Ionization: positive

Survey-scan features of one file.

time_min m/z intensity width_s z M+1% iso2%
16.49 491.417 1.7e2 34 - - -
16.49 565.501 1.7e2 8 - - -
16.50 545.458 1.7e2 22 - - -
16.50 410.349 1.6e2 58 - - -
16.50 527.429 1.6e2 16 - - -
16.51 788.609 2.9e2 9 1 52 -
16.51 572.454 2.0e2 7 - - -
16.51 575.480 1.9e2 4 - - -
16.51 605.530 1.6e2 9 - - -
16.51 563.486 1.6e2 6 - - -
16.51 556.449 1.6e2 28 - - -
16.51 606.566 1.6e2 10 - - -
16.53 479.422 1.6e2 7 - - -
16.54 101.069 4.4e2 121 - - -
16.54 744.579 3.4e2 9 1 53 38
16.55 552.527 1.6e2 6 - - -
16.56 449.375 1.7e2 40 - - -
16.57 447.326 3.7e2 4 - - -
16.57 614.492 2.2e2 10 - - -
16.57 465.400 1.7e2 7 - - -
16.57 454.372 1.7e2 6 - - -
16.57 576.515 1.6e2 3 - - -
16.57 700.556 4.1e2 7 1 50 -
16.57 657.535 2.2e2 13 - - -
16.57 482.413 2.1e2 32 - - -
16.58 661.490 1.6e2 5 - - -
16.59 658.531 2.3e2 7 - - -
16.59 579.508 1.7e2 5 - - -
16.59 661.503 1.6e2 7 - - -
16.60 656.529 4.4e2 9 - - -
16.60 614.497 2.4e2 5 - - -
16.60 593.520 1.6e2 7 - - -
16.61 468.400 1.6e2 6 - - -
16.62 612.504 4.0e2 9 1 59 -
16.62 572.443 1.8e2 3 - - -
16.62 600.491 1.6e2 10 - - -
16.64 658.518 1.8e2 6 - - -
16.65 568.479 3.9e2 8 - - -
16.65 573.446 2.1e2 5 - - -
16.65 606.567 1.6e2 5 - - -
16.65 491.424 1.6e2 5 - - -
16.66 569.475 2.2e2 12 - - -
16.67 524.458 3.2e2 5 - - -
16.67 481.426 1.6e2 10 - - -
16.67 571.467 1.6e2 16 - - -
16.68 485.380 2.2e2 50 - - -
16.68 480.424 2.2e2 24 - - -
16.68 525.462 2.1e2 4 - - -
16.68 538.490 2.1e2 9 - - -
16.69 529.422 2.6e2 28 - - -
16.69 441.358 1.8e2 8 - - -
16.69 531.442 1.7e2 22 - - -
16.69 604.550 1.6e2 4 - - -
16.70 494.441 1.6e2 18 - - -
16.71 391.276 1.8e3 5 - - -
16.71 392.284 6.1e2 5 - - -
16.71 413.262 5.7e2 4 1 31 -
16.71 149.022 5.1e2 5 1 10 -
16.71 803.540 2.6e2 4 - - -
16.71 279.156 2.5e2 4 - - -
16.71 167.033 1.8e2 5 - - -
16.71 539.471 1.6e2 6 - - -
16.71 804.553 1.6e2 4 - - -
16.73 393.298 2.9e2 5 - - -
16.73 550.504 1.6e2 10 - - -
16.73 371.308 3.0e2 5 - - -
16.73 572.453 1.9e2 8 - - -
16.77 477.404 1.7e2 13 - - -
16.78 594.562 1.7e2 12 - - -
16.78 491.422 1.6e2 12 - - -
16.78 577.505 1.6e2 10 - - -
16.79 567.498 1.7e2 6 - - -
16.79 529.427 1.8e2 4 - - -
16.80 575.474 1.8e2 4 - - -
16.80 579.506 1.7e2 3 - - -
16.80 564.520 1.6e2 6 - - -
16.81 507.452 1.7e2 39 - - -
16.82 610.180 1.3e3 8 1 59 44
16.82 608.567 1.8e2 5 - - -
16.83 624.197 2.3e2 7 1 65 -
16.84 594.552 1.9e2 6 - - -
16.84 656.544 1.7e2 14 - - -
16.84 577.484 1.8e2 4 - - -
16.86 496.442 1.7e2 12 - - -
16.86 632.574 1.6e2 8 - - -
16.87 498.397 1.6e2 12 - - -
16.88 571.466 1.8e2 7 - - -
16.88 578.537 1.8e2 5 - - -
16.88 551.487 1.7e2 6 - - -
16.88 564.522 1.7e2 3 - - -
16.89 572.455 1.9e2 8 - - -
16.89 468.400 1.7e2 14 - - -
16.89 525.455 1.7e2 4 - - -
16.89 563.485 1.6e2 4 - - -
16.90 575.485 1.8e2 3 - - -
16.90 503.411 1.8e2 5 - - -
16.90 607.538 1.9e2 23 - - -
16.90 489.403 1.7e2 20 - - -
16.90 561.470 1.7e2 5 - - -
16.91 622.590 1.7e2 6 - - -
16.91 564.517 1.7e2 8 - - -
16.91 557.455 1.7e2 26 - - -
16.92 526.425 1.8e2 12 - - -
16.92 601.492 1.6e2 16 - - -
16.93 604.545 1.8e2 5 - - -
16.93 612.519 1.6e2 4 - - -
16.94 548.496 1.7e2 6 - - -
16.95 536.483 1.6e2 6 - - -
16.96 468.392 1.6e2 4 - - -
16.98 536.160 1.1e3 6 1 52 39
16.98 563.490 1.6e2 5 - - -
17.01 764.534 2.2e2 4 1 54 -
17.03 702.208 2.0e2 3 - - -
17.03 475.391 1.6e2 37 - - -
17.04 604.548 2.1e2 14 - - -
17.04 574.490 1.9e2 4 - - -
17.04 496.438 1.7e2 8 - - -
17.05 597.501 1.6e2 15 - - -
17.06 493.433 2.3e2 41 - - -
17.06 658.518 2.3e2 28 1 59 -
17.06 545.461 2.0e2 33 - - -
17.06 391.289 2.0e2 18 - - -
17.06 461.375 2.0e2 55 1 41 -
17.06 549.475 2.0e2 7 - - -
17.06 589.498 1.9e2 12 - - -
17.06 527.427 1.7e2 20 - - -
17.06 610.524 1.7e2 6 - - -
17.06 700.577 1.7e2 7 - - -
17.06 629.525 1.7e2 23 - - -
17.06 459.352 1.6e2 58 - - -
17.06 339.336 1.5e3 4 - - -
17.06 675.670 1.1e3 3 1 51 17
17.06 338.783 4.5e2 3 - - -
17.06 338.867 3.3e2 3 - - -
17.06 228.192 2.7e2 3 - - -
17.06 531.443 2.3e2 30 - - -
17.06 592.553 2.2e2 8 - - -
17.06 538.501 2.1e2 7 - - -
17.06 607.539 2.0e2 16 - - -
17.06 552.523 2.0e2 4 - - -
17.06 465.405 1.9e2 45 - - -
17.06 477.405 1.9e2 42 - - -
17.06 612.519 1.8e2 16 - - -
17.06 513.412 1.7e2 19 - - -
17.07 321.311 2.5e2 4 - - -
17.07 340.351 2.3e2 6 - - -
17.07 561.470 2.2e2 8 - - -
17.07 575.477 2.2e2 7 - - -
17.07 479.419 2.1e2 53 - - -
17.07 468.398 1.9e2 13 - - -
17.07 449.376 1.9e2 19 - - -
17.07 481.427 1.9e2 5 - - -
17.07 569.469 1.8e2 14 - - -
17.07 522.478 1.8e2 29 - - -
17.07 451.390 1.8e2 89 - - -
17.07 559.472 1.8e2 29 - - -
17.07 656.549 1.8e2 6 - - -
17.07 495.442 1.8e2 8 - - -
17.07 508.459 1.7e2 28 - - -
17.07 467.416 1.7e2 18 - - -
17.07 441.364 1.7e2 10 - - -
17.07 515.425 1.6e2 4 - - -
17.08 578.532 2.3e2 4 - - -
17.08 489.402 2.1e2 33 - - -
17.08 557.454 2.1e2 20 - - -
17.08 579.509 2.0e2 9 - - -
17.08 487.382 2.0e2 62 - - -
17.08 521.468 1.8e2 15 - - -
17.08 447.358 1.7e2 55 - - -
17.08 523.476 1.7e2 11 - - -
17.08 587.491 1.7e2 13 - - -
17.08 522.484 1.6e2 5 - - -
17.09 454.397 3.2e2 2 - - -
17.09 614.497 2.5e2 16 - - -
17.09 524.476 2.2e2 4 - - -
17.09 644.549 1.9e2 7 - - -
17.09 615.500 1.9e2 30 - - -
17.09 609.544 1.8e2 4 - - -
17.09 562.507 1.8e2 8 - - -
17.09 603.514 1.8e2 10 - - -
17.09 542.432 1.8e2 16 - - -
17.09 632.580 1.8e2 3 - - -
17.09 630.555 1.7e2 6 - - -
17.10 570.462 2.4e2 72 - - -
17.10 535.482 2.1e2 4 - - -
17.10 601.500 2.0e2 21 - - -
17.10 620.592 1.8e2 5 - - -
17.10 561.486 1.8e2 7 - - -
17.10 602.524 1.8e2 7 - - -
17.10 496.447 1.8e2 7 - - -
17.10 628.525 1.8e2 8 - - -
17.10 473.370 1.8e2 45 - - -
17.11 648.608 1.9e2 7 - - -
17.11 455.405 1.6e2 11 - - -
17.11 482.413 2.4e2 9 - - -
17.11 505.434 2.2e2 55 - - -
17.11 536.485 1.9e2 3 - - -
17.11 543.446 1.9e2 24 - - -
17.11 401.284 1.8e2 49 - - -
17.11 549.492 1.8e2 4 - - -
